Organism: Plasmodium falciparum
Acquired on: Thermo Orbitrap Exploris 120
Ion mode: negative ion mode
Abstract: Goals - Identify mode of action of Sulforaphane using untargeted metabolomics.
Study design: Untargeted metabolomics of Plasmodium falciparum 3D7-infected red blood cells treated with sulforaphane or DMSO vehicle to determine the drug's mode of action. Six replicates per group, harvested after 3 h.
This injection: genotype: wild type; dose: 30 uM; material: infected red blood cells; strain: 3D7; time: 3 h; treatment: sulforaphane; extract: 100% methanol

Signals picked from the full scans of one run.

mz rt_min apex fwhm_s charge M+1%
749.491 2.51 7.6e5 19 1 45
511.304 2.51 6.0e5 34 - -
865.572 2.51 5.9e5 36 - -
298.156 2.51 4.3e5 25 - -
717.486 2.51 3.7e5 13 - -
317.139 2.51 3.7e5 24 1 20
976.661 2.51 1.2e5 14 - -
684.461 2.51 9.3e4 9 - -
814.525 2.51 8.4e4 6 - -
1013.774 2.53 1.1e5 21 - -
840.540 2.56 5.7e5 35 1 55
483.273 2.56 3.1e5 32 - -
700.502 2.56 2.3e5 54 - -
394.270 2.56 1.6e5 18 - -
718.488 2.56 1.5e5 18 - -
489.312 2.56 1.1e5 7 - -
681.529 2.56 1.0e5 13 - -
93.020 2.56 8.9e4 31 - -
866.554 2.58 3.8e5 32 - -
509.289 2.58 2.3e5 23 - -
975.658 2.58 1.5e5 14 - -
534.489 2.58 1.4e5 33 - -
299.149 2.58 1.3e5 27 - -
313.294 2.58 9.7e4 26 - -
249.150 2.59 6.7e5 26 1 19
508.474 2.59 1.8e5 16 - -
645.450 2.59 1.5e5 38 - -
281.258 2.59 1.4e5 5 - -
130.051 2.59 1.1e5 11 - -
199.145 2.59 7.3e4 7 - -
142.051 2.59 6.7e4 8 - -
250.145 2.61 3.0e5 39 - -
255.224 2.61 2.1e5 8 - -
281.239 2.61 1.1e5 9 - -
816.313 2.61 1.1e5 25 - -
277.145 2.62 5.5e5 26 1 16
522.489 2.62 9.2e4 16 - -
255.247 2.62 8.6e4 10 - -
329.249 2.64 6.1e5 35 - -
710.477 2.64 1.1e5 22 - -
684.493 2.64 8.8e4 9 - -
88.061 2.64 8.0e4 33 - -
685.505 2.65 4.0e5 24 1 45
687.521 2.65 2.3e5 41 - -
299.259 2.65 2.1e5 35 - -
239.202 2.65 1.5e5 29 - -
539.524 2.65 1.1e5 21 - -
82.057 2.65 9.7e4 49 - -
510.292 2.65 7.4e4 9 - -
537.508 2.67 5.6e5 44 - -
283.256 2.67 3.6e5 7 - -
248.080 2.67 3.0e5 14 2 33
298.247 2.67 1.9e5 32 - -
660.493 2.67 1.9e5 34 - -
802.560 2.67 1.6e5 35 - -
657.474 2.67 1.4e5 23 - -
281.258 2.67 1.3e5 7 - -
659.526 2.67 1.3e5 19 - -
747.563 2.67 1.1e5 9 - -
331.264 2.67 8.8e4 8 - -
301.217 2.68 6.2e5 42 - -
870.587 2.68 5.2e5 54 1 50
312.291 2.68 4.2e5 28 - -
304.236 2.68 2.8e5 35 - -
512.308 2.68 2.2e5 24 - -
867.559 2.68 1.8e5 34 - -
633.474 2.68 1.6e5 18 - -
479.374 2.68 1.4e5 28 - -
790.523 2.68 1.4e5 27 - -
562.521 2.68 1.1e5 23 - -
789.527 2.68 7.9e4 5 - -
189.132 2.68 7.0e4 13 - -
91.175 2.70 6.6e5 11 - -
254.221 2.70 2.7e5 26 - -
396.218 2.70 2.0e5 30 - -
793.561 2.70 1.9e5 9 - -
686.477 2.70 1.7e5 27 - -
309.222 2.70 1.2e5 40 - -
711.521 2.70 1.2e5 38 - -
688.524 2.70 1.1e5 34 - -
130.087 2.70 1.0e5 15 - -
153.992 2.70 9.4e4 42 - -
283.207 2.71 5.9e5 31 1 22
635.490 2.71 5.1e5 39 1 46
285.271 2.71 5.1e5 36 - -
309.170 2.71 4.3e5 23 1 24
283.273 2.71 2.2e5 22 - -
683.490 2.71 1.6e5 37 - -
752.525 2.71 1.6e5 43 - -
311.223 2.71 1.2e5 20 - -
649.505 2.71 1.0e5 20 - -
143.035 2.71 9.3e4 11 - -
84.948 2.71 8.9e4 49 - -
684.461 2.71 8.5e4 9 - -
129.092 2.71 8.4e4 16 - -
239.129 2.73 6.9e5 21 1 17
538.522 2.73 2.5e5 43 - -
271.228 2.73 2.4e5 30 - -
278.221 2.73 2.3e5 21 - -
804.540 2.73 1.7e5 36 - -
609.474 2.73 1.5e5 36 - -
305.249 2.74 6.6e5 39 1 27
737.496 2.74 5.8e5 45 - -
257.240 2.74 5.0e5 34 - -
659.490 2.74 4.2e5 33 - -
255.224 2.74 3.6e5 25 - -
200.174 2.74 2.8e5 21 - -
894.587 2.74 2.0e5 32 1 56
195.139 2.74 1.8e5 23 - -
609.510 2.74 1.6e5 38 - -
489.312 2.74 1.6e5 7 - -
611.403 2.74 1.1e5 28 - -
185.082 2.74 1.1e5 9 - -
856.571 2.74 8.2e4 8 - -
762.508 2.76 6.9e5 51 - -
790.539 2.76 4.2e5 33 - -
255.240 2.76 3.1e5 26 - -
633.510 2.76 1.4e5 28 - -
330.252 2.76 1.3e5 40 - -
897.606 2.76 1.1e5 41 - -
270.216 2.76 9.3e4 7 - -
635.526 2.77 3.2e5 25 1 30
638.545 2.77 2.1e5 40 - -
225.186 2.77 1.8e5 22 - -
703.512 2.77 1.8e5 49 - -
651.521 2.77 1.7e5 42 - -
565.540 2.77 1.3e5 22 - -
778.560 2.77 1.1e5 7 - -
797.563 2.77 7.3e4 16 - -
819.596 2.77 6.7e4 7 - -
843.559 2.79 7.5e5 40 - -
221.155 2.79 6.0e5 24 1 23
766.522 2.79 3.3e5 32 - -
754.313 2.79 1.9e5 33 - -
297.280 2.79 1.6e5 30 - -
327.233 2.79 1.5e5 39 - -
337.331 2.79 1.2e5 14 - -
655.495 2.79 1.2e5 42 - -
307.264 2.79 1.1e5 39 - -
71.014 2.79 9.6e4 7 - -
721.502 2.79 8.8e4 5 - -
712.524 2.79 7.4e4 12 - -
312.299 2.80 2.2e5 29 - -
302.221 2.80 2.0e5 31 - -
102.056 2.80 1.0e5 7 - -
484.276 2.80 8.9e4 18 - -
713.496 2.82 6.6e5 54 - -
612.529 2.82 2.2e5 45 - -
639.511 2.82 1.7e5 21 - -
873.606 2.82 1.6e5 26 - -
295.264 2.82 1.2e5 35 - -
309.280 2.83 1.4e5 27 - -
637.541 2.85 4.7e5 45 - -
722.513 2.85 3.4e5 52 1 49
896.603 2.85 2.2e5 37 - -
765.568 2.85 1.9e5 15 - -
132.929 2.85 1.6e5 34 - -
640.561 2.85 1.1e5 23 - -
110.025 2.85 1.1e5 24 - -
754.540 2.85 8.2e4 7 - -
157.123 2.86 7.6e5 4 - -
688.493 2.86 7.2e5 52 1 54
599.321 2.86 4.6e5 25 - -
267.233 2.86 4.1e5 35 1 22
91.287 2.86 3.9e5 70 - -
388.155 2.86 3.4e5 43 1 38
832.572 2.86 2.9e5 45 - -
564.536 2.86 2.8e5 43 - -
726.508 2.86 1.8e5 31 - -
781.543 2.86 1.8e5 38 - -
90.952 2.86 1.8e5 46 - -
79.391 2.86 1.4e5 49 - -
523.287 2.86 1.3e5 13 - -
319.231 2.86 1.1e5 5 - -
830.556 2.86 1.1e5 7 - -
623.490 2.86 1.0e5 35 - -
281.257 2.86 9.0e4 13 - -
240.132 2.86 8.8e4 11 - -
734.506 2.86 8.2e4 13 - -
571.289 2.88 1.4e5 18 - -
93.020 2.88 8.5e4 9 - -
764.563 2.89 5.8e5 47 - -
185.155 2.89 4.1e5 22 - -
804.576 2.89 3.2e5 46 - -
213.186 2.89 1.9e5 30 - -
790.557 2.89 1.3e5 10 - -
82.281 2.89 9.7e4 43 - -
981.717 2.89 9.2e4 12 - -
185.106 2.89 9.2e4 8 - -
611.526 2.91 4.9e5 47 - -
299.202 2.91 3.1e5 27 - -
187.134 2.91 1.8e5 16 - -
833.575 2.91 1.6e5 32 - -
220.147 2.91 1.6e5 19 - -
172.142 2.91 1.6e5 22 - -
419.257 2.91 9.3e4 13 - -
352.322 2.91 7.7e4 22 - -
394.270 2.91 7.4e4 13 - -
283.256 2.92 4.1e5 7 - -
522.284 2.92 3.2e5 21 - -
767.527 2.92 1.9e5 9 - -
800.549 2.92 1.3e5 5 - -
213.150 2.92 8.7e4 13 - -
125.900 2.92 7.8e4 11 - -
524.300 2.94 1.8e5 24 - -
735.530 2.94 1.5e5 37 - -
241.145 2.94 8.9e4 5 - -
201.150 2.94 8.8e4 21 - -
183.139 2.94 8.5e4 25 - -
253.145 2.95 1.3e5 35 - -
326.307 2.95 9.7e4 30 - -
801.577 2.97 4.7e5 31 1 38
600.324 2.97 1.6e5 30 - -
648.620 2.97 1.5e5 32 - -
662.537 2.97 1.1e5 17 - -
337.331 2.97 1.1e5 23 - -
343.170 2.97 1.0e5 21 - -
829.608 2.97 8.2e4 7 - -
217.144 2.97 8.2e4 11 - -
698.485 2.97 7.1e4 7 - -
834.587 2.98 7.5e5 153 - -
702.508 2.98 3.8e5 46 - -
872.602 2.98 2.4e5 73 - -
639.558 2.98 2.4e5 43 - -
597.305 2.98 2.1e5 23 - -
618.583 2.98 1.9e5 127 1 46
765.568 2.98 1.8e5 24 - -
611.490 2.98 1.3e5 49 - -
736.532 2.98 1.1e5 38 - -
94.066 2.98 1.0e5 42 - -
227.165 2.98 7.4e4 7 - -
199.145 2.98 7.4e4 14 - -
750.545 3.00 7.5e5 138 1 48
638.509 3.00 7.4e5 50 - -
566.552 3.00 2.4e5 111 - -
791.592 3.00 1.6e5 44 1 45
713.537 3.00 1.1e5 9 - -
824.587 3.00 1.0e5 30 - -
750.509 3.00 1.0e5 18 - -
102.056 3.00 9.9e4 26 - -
539.524 3.00 9.8e4 10 - -
395.244 3.00 9.0e4 10 - -
225.124 3.00 7.4e4 10 - -
85.172 3.00 7.0e4 25 - -
796.562 3.01 4.8e5 46 1 22
336.327 3.01 3.6e5 56 - -
780.540 3.01 3.4e5 46 - -
82.505 3.01 1.4e5 150 - -
758.572 3.01 1.1e5 20 - -
667.543 3.01 1.0e5 34 - -
206.163 3.03 1.1e5 38 - -
805.543 3.03 1.0e5 16 - -
1037.778 3.03 9.7e4 13 - -
644.599 3.04 6.1e5 53 1 45
835.590 3.04 3.9e5 146 - -
88.285 3.04 1.5e5 86 - -
820.622 3.04 1.2e5 20 - -
85.029 3.04 9.1e4 32 - -
689.536 3.04 8.3e4 12 - -
728.524 3.06 3.0e5 47 - -
805.580 3.06 1.6e5 46 - -
567.555 3.06 1.2e5 40 - -
233.155 3.06 1.0e5 44 - -
189.132 3.06 9.4e4 27 - -
367.065 3.06 9.4e4 15 - -
790.557 3.06 9.2e4 6 - -
701.533 3.06 9.0e4 13 - -
130.087 3.06 8.0e4 23 - -
205.160 3.07 7.3e5 41 - -
283.256 3.07 2.6e5 13 - -
79.726 3.07 1.4e5 147 - -
584.357 3.07 1.1e5 22 - -
681.531 3.07 1.0e5 14 - -
270.216 3.07 8.5e4 26 - -
169.123 3.07 8.4e4 29 - -
818.595 3.07 8.3e4 18 - -
91.398 3.07 7.2e4 33 - -
652.524 3.07 7.0e4 14 - -
79.615 3.09 3.7e5 151 - -
211.134 3.09 9.5e4 24 - -
675.488 3.09 9.0e4 20 - -
647.466 3.10 1.4e5 45 - -
836.593 3.10 1.4e5 34 - -
820.622 3.10 1.2e5 15 - -
281.259 3.10 1.0e5 13 - -
568.362 3.10 6.7e4 15 - -
187.898 3.10 6.7e4 5 - -
582.341 3.12 2.0e5 23 1 45
196.984 3.12 1.9e5 50 - -
93.020 3.12 8.5e4 15 - -
235.170 3.12 7.0e4 18 - -
199.134 3.13 8.9e4 29 - -
726.544 3.13 8.3e4 23 - -
747.564 3.13 8.3e4 15 - -
226.181 3.15 2.1e5 24 - -
752.553 3.15 9.4e4 24 - -
283.275 3.15 7.8e4 5 - -
114.936 3.17 3.5e5 75 - -
476.278 3.17 8.8e4 18 - -
201.113 3.17 8.7e4 6 - -
99.081 3.17 7.7e4 19 - -
621.602 3.17 7.6e4 19 - -
173.118 3.18 2.9e5 12 - -
321.134 3.18 1.5e5 15 - -
592.568 3.18 6.9e4 15 - -
981.716 3.18 6.6e4 6 - -
478.294 3.20 2.2e5 25 1 35
540.331 3.21 1.6e5 20 - -
526.315 3.21 1.4e5 20 - -
439.256 3.21 8.7e4 13 - -
371.066 3.21 7.8e4 5 - -
809.575 3.23 1.3e5 59 - -
851.612 3.23 1.1e5 32 - -
565.540 3.23 9.6e4 15 - -
82.729 3.23 8.8e4 25 - -
1033.748 3.23 8.3e4 24 - -
1039.793 3.23 8.3e4 11 - -
556.325 3.24 2.1e5 17 - -
141.092 3.24 1.7e5 14 - -
1035.763 3.24 9.6e4 25 - -
824.591 3.24 7.5e4 8 - -
480.310 3.26 1.8e5 25 - -
449.310 3.26 7.7e4 6 - -
987.755 3.26 7.1e4 24 - -
779.580 3.26 6.8e4 15 - -
224.093 3.27 2.4e5 11 - -
284.114 3.27 9.1e4 12 - -
208.061 3.29 5.9e5 10 1 13
452.278 3.29 2.7e5 19 - -
283.256 3.29 1.9e5 12 - -
391.285 3.29 1.4e5 16 - -
164.072 3.29 1.1e5 8 - -
307.212 3.29 6.6e4 9 - -
406.184 3.30 2.0e5 8 - -
163.076 3.30 1.0e5 5 - -
875.683 3.30 8.7e4 17 - -
1037.778 3.30 8.0e4 12 - -
281.259 3.30 7.5e4 4 - -
448.307 3.32 2.1e5 10 - -
155.108 3.32 1.9e5 18 - -
79.276 3.33 1.3e5 9 - -
93.020 3.33 7.8e4 16 - -
389.270 3.33 7.4e4 14 - -
255.114 3.35 2.4e5 6 - -
137.027 3.35 2.3e5 8 - -
955.689 3.35 1.7e5 16 1 61
969.705 3.35 1.4e5 8 1 56
590.330 3.35 8.7e4 5 - -
271.166 3.35 7.6e4 5 - -
171.103 3.36 6.4e5 6 - -
75.278 3.36 1.6e5 8 - -
331.130 3.36 1.0e5 7 - -
82.167 3.36 8.9e4 7 - -
225.113 3.36 8.5e4 4 - -
407.280 3.38 6.2e5 4 - -
316.657 3.38 5.5e5 3 - -
228.160 3.38 4.1e5 5 - -
254.103 3.38 3.8e5 5 - -
464.302 3.38 3.4e5 4 - -
648.336 3.38 2.7e5 5 - -
408.225 3.38 2.5e5 4 - -
240.088 3.38 2.4e5 4 - -
201.113 3.38 2.2e5 5 - -
183.103 3.38 1.8e5 5 - -
213.113 3.38 1.7e5 7 - -
639.343 3.38 1.5e5 7 - -
134.061 3.38 1.4e5 5 - -
81.059 3.38 1.3e5 6 - -
606.326 3.38 1.3e5 4 - -
229.108 3.38 1.3e5 5 - -
269.103 3.38 1.3e5 5 - -
169.087 3.38 1.2e5 8 - -
239.092 3.38 1.1e5 6 - -
197.082 3.38 9.7e4 5 - -
211.097 3.38 8.6e4 8 - -
173.082 3.38 7.7e4 51 - -
238.072 3.39 7.7e5 5 - -
178.051 3.39 6.6e5 5 - -
468.246 3.39 6.2e5 4 - -
370.235 3.39 4.8e5 4 - -
189.113 3.39 4.5e5 4 - -
241.145 3.39 3.6e5 4 - -
525.235 3.39 3.4e5 4 - -
227.129 3.39 3.2e5 4 - -
273.134 3.39 2.9e5 4 - -
688.331 3.39 2.8e5 4 - -
229.144 3.39 2.7e5 4 - -
226.108 3.39 2.6e5 5 - -
187.097 3.39 2.5e5 8 - -
227.092 3.39 2.5e5 5 - -
199.097 3.39 2.5e5 6 - -
259.119 3.39 2.3e5 5 - -
261.134 3.39 2.3e5 4 - -
301.166 3.39 2.3e5 3 - -
547.317 3.39 2.3e5 5 - -
243.124 3.39 2.1e5 4 - -
599.305 3.39 2.1e5 3 - -
157.087 3.39 1.9e5 5 - -
431.251 3.39 1.9e5 4 - -
285.134 3.39 1.9e5 5 - -
